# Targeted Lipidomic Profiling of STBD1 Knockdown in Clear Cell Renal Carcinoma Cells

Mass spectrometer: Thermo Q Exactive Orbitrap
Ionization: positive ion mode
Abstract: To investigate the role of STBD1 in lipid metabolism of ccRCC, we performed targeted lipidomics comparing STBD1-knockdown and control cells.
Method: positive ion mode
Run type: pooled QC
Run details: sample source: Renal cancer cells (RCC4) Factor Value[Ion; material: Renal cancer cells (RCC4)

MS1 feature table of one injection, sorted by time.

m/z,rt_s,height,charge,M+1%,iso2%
1237.816,597,3.2e5,1,42,-
537.535,597,2.8e5,1,34,-
850.554,597,1.7e5,-,-,-
856.505,597,1.4e5,-,-,-
846.635,597,1.3e5,1,66,-
877.575,597,1.2e5,-,-,-
884.615,597,1.2e5,-,-,-
805.581,597,9.1e4,-,-,-
867.545,597,8.3e4,-,-,-
690.544,597,8.3e4,-,-,-
876.648,597,7.6e4,-,-,-
300.145,597,5.5e4,-,-,-
341.232,597,5.3e4,-,-,-
872.614,597,4.6e4,-,-,-
299.222,597,4.0e4,-,-,-
842.603,599,6.7e5,1,52,-
1102.046,599,5.7e5,-,-,-
806.569,599,6.6e4,1,76,-
407.333,599,5.8e4,-,-,-
288.922,599,5.2e4,-,-,-
269.247,599,4.7e4,-,-,-
413.266,599,4.4e4,-,-,-
788.550,599,4.0e4,-,-,-
764.640,600,2.6e5,1,63,22
460.269,600,5.7e4,-,-,-
293.211,600,5.4e4,-,-,-
250.988,600,4.5e4,-,-,-
1520.108,602,1.6e5,1,79,-
893.561,602,8.6e4,-,-,-
820.524,603,4.1e5,1,44,-
861.619,603,1.9e5,-,-,-
635.540,603,1.1e5,-,-,-
888.511,603,1.0e5,-,-,-
802.579,603,9.1e4,-,-,-
1542.090,603,7.0e4,1,97,-
526.293,603,7.0e4,-,-,-
781.645,603,5.8e4,-,-,-
852.576,603,5.7e4,-,-,-
919.575,603,5.4e4,-,-,-
284.295,603,4.7e4,-,-,-
619.567,603,4.5e4,-,-,-
313.237,603,4.3e4,-,-,-
932.558,603,4.2e4,-,-,-
864.571,605,2.8e5,1,40,-
816.588,605,2.1e5,1,59,-
812.555,605,2.1e5,1,56,-
902.587,605,1.4e5,1,57,-
770.510,605,5.5e4,-,-,-
241.216,605,5.4e4,-,-,-
707.714,605,4.8e4,-,-,-
679.509,605,4.7e4,-,-,-
226.180,605,3.6e4,-,-,-
726.543,606,6.7e5,1,57,-
640.624,606,2.2e5,-,-,-
605.635,606,2.1e5,-,-,-
624.200,606,1.5e5,-,-,-
881.561,606,9.2e4,-,-,-
854.541,606,8.6e4,1,51,-
754.728,606,7.6e4,1,54,-
1285.812,606,5.6e4,-,-,-
749.531,606,5.3e4,-,-,-
816.093,606,4.4e4,-,-,-
860.576,606,4.4e4,-,-,-
730.620,608,6.6e5,1,52,-
538.593,608,2.1e5,1,52,-
508.582,608,2.1e5,-,-,-
890.586,608,1.6e5,1,54,-
838.575,608,1.0e5,1,40,-
834.562,608,7.9e4,1,55,-
229.143,608,4.3e4,-,-,-
574.517,609,6.7e5,1,39,-
792.589,609,5.4e5,1,52,-
534.525,609,5.3e5,1,41,-
848.653,609,4.4e5,1,52,13
860.615,609,3.4e5,-,-,-
552.535,609,3.2e5,-,-,-
1468.926,609,2.7e5,1,89,-
1490.908,609,2.0e5,1,95,-
663.495,609,1.9e5,1,42,-
810.560,609,1.9e5,1,49,-
758.543,609,1.9e5,1,53,-
828.632,609,1.9e5,-,-,-
607.567,609,1.5e5,-,-,-
658.541,609,1.5e5,-,-,-
870.635,609,7.9e4,-,-,-
871.638,609,7.2e4,-,-,-
695.499,609,3.9e4,-,-,-
474.285,609,3.7e4,-,-,-
633.582,611,5.2e5,1,50,-
893.612,611,1.9e5,1,52,-
910.638,611,1.4e5,1,49,-
715.719,611,1.4e5,1,71,-
915.594,611,1.3e5,-,-,-
720.657,611,1.1e5,-,-,-
227.128,611,4.2e4,-,-,-
571.460,611,3.9e4,-,-,-
540.535,612,5.5e5,1,32,-
562.517,612,2.3e5,-,-,-
820.585,612,2.2e5,1,40,-
1488.165,612,6.2e4,-,-,-
